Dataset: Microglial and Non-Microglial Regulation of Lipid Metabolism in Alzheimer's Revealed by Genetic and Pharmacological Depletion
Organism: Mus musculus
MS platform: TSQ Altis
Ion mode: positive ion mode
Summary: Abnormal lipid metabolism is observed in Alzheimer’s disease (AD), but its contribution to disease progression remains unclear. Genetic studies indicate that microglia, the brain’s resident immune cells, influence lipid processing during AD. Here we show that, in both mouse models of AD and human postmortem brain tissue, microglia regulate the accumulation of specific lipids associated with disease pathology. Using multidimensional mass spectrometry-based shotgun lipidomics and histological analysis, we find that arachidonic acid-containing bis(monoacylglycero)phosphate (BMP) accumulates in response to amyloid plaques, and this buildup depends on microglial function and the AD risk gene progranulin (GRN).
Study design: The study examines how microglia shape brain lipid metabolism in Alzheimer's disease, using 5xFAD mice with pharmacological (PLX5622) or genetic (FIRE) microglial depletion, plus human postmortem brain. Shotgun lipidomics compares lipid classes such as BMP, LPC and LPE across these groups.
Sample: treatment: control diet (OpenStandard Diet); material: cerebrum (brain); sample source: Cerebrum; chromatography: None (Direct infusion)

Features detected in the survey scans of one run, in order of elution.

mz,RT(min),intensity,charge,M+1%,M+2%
730.6,0.09,5.7e5,-,-,-
710.5,0.09,5.0e5,-,-,-
693.8,0.12,5.4e5,-,-,-
772.0,0.12,1.7e5,-,-,-
756.9,0.20,1.1e5,-,-,-
770.9,0.20,8.3e4,-,-,-
824.0,0.22,1.2e5,-,-,-
810.1,0.23,1.5e5,-,-,-
